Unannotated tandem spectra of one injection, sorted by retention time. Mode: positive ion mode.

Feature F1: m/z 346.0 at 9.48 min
strong (>30%): 316.7 300.4
medium (5-30%): 346.1 336.0 330.7 328.5 317.9 314.7 309.9 257.7

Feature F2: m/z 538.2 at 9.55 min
strong (>30%): 521.0 520.4 509.7 478.9 439.8 298.4 288.1 229.1 215.1
medium (5-30%): 491.7

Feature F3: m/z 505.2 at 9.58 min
strong (>30%): 390.1
medium (5-30%): 487.1 391.9 391.2
weak (<5%): 472.7 454.8 363.6 362.0 356.1 338.4

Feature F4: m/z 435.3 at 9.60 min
strong (>30%): 435.2 320.0
medium (5-30%): 428.9 419.2 399.5 378.3 368.0 321.8 298.2 276.1

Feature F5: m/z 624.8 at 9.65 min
strong (>30%): 624.9 606.2 597.2 527.5 526.3 511.4 509.0 506.9 359.9 243.9

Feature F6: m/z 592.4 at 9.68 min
strong (>30%): 575.0
medium (5-30%): 583.8 556.7 517.6 517.0 449.8 380.9 367.0 264.9 260.6

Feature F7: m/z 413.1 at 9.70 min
strong (>30%): 413.0 385.6 300.9
medium (5-30%): 404.4 403.1 394.5 380.5 336.3 133.0 130.9

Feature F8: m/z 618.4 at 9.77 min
strong (>30%): 600.1 571.7 553.9 553.2 502.9 439.0 325.8 293.1 275.0 246.9

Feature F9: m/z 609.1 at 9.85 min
strong (>30%): 591.1 495.1 359.9 307.9
medium (5-30%): 573.6 519.1 481.1 466.5 366.1 239.7

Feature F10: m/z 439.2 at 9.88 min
strong (>30%): 420.9 393.0 325.9 324.0 210.9
medium (5-30%): 389.3 363.1 343.0 292.8 228.9

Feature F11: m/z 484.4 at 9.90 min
strong (>30%): 469.3 464.0 455.3 450.0 436.9 424.8 393.1 369.9 368.8 317.0

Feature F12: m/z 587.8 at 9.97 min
strong (>30%): 569.1 472.9 262.9 222.5
medium (5-30%): 525.6 489.9 445.1 371.0 360.1 325.8

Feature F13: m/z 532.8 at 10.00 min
strong (>30%): 515.6 496.3 410.1 402.2 394.1
medium (5-30%): 500.3 498.7 459.4 456.0 348.0

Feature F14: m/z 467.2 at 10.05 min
strong (>30%): 458.5 450.0 411.0 317.9 286.6 272.4 220.8
medium (5-30%): 448.6 353.9 212.9

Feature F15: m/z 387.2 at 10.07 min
strong (>30%): 387.2 380.6 378.6 377.1 305.4 243.2 229.4 181.2 136.9 130.0

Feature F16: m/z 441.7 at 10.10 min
strong (>30%): 441.9 426.7 423.8 413.3 372.3 337.6 326.8 324.0 310.0 276.1

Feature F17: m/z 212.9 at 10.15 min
strong (>30%): 184.9 167.8
medium (5-30%): 140.0
weak (<5%): 213.2 199.0 194.9 177.0 139.4 85.8 71.6

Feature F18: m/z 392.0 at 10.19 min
strong (>30%): 278.8 166.8 149.0
medium (5-30%): 279.8 260.6 166.1 150.0 112.6
weak (<5%): 317.6 260.0

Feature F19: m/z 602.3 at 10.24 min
strong (>30%): 487.1 277.0
medium (5-30%): 598.4 584.3 459.1 438.7 373.9 346.1 325.9 211.0

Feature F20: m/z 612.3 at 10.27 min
strong (>30%): 612.3 594.2 538.6 501.6 497.0 455.9 386.6 383.8
medium (5-30%): 570.6 490.0

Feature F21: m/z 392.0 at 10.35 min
strong (>30%): 278.8 166.8 149.0
medium (5-30%): 260.5
weak (<5%): 279.7 259.5 180.7 163.0 149.9 112.7

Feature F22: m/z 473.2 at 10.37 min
strong (>30%): 358.0 229.0
medium (5-30%): 444.3 427.0 383.6 371.8 360.7 277.6 262.8 246.7

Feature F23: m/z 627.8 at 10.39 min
strong (>30%): 609.8 589.8 570.3 512.0
medium (5-30%): 611.1 567.6 544.2 443.1 412.0 360.2

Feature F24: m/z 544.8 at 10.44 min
strong (>30%): 538.2 526.1 488.0 462.9 455.6 418.5 390.3 349.7 341.1 236.0

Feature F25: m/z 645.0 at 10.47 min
strong (>30%): 613.0 573.6 530.2 528.8 492.5 473.7 455.0 443.2 326.1 211.0

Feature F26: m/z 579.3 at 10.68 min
strong (>30%): 477.2
medium (5-30%): 570.9 567.6 562.1 556.6 535.1 508.8 483.5 479.7 477.8

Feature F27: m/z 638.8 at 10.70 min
strong (>30%): 639.0 522.3 504.3 262.9
medium (5-30%): 609.0 523.0 489.1 464.5 462.8 411.1

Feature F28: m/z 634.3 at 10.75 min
strong (>30%): 634.0 625.3 616.1 519.0 482.0 439.7 415.8
medium (5-30%): 491.1 359.6 354.8

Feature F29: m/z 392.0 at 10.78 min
strong (>30%): 278.7 166.8 149.0
medium (5-30%): 279.8 260.4
weak (<5%): 167.7 166.2 163.5 150.1 112.7

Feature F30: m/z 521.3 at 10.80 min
strong (>30%): 513.1 510.8 502.7 475.1 471.9 467.0 405.2 395.7 360.7 276.0

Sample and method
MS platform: LCQ Advantage
Treatment: taurolithocholic acid (TLCA)
Run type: medium control
Study: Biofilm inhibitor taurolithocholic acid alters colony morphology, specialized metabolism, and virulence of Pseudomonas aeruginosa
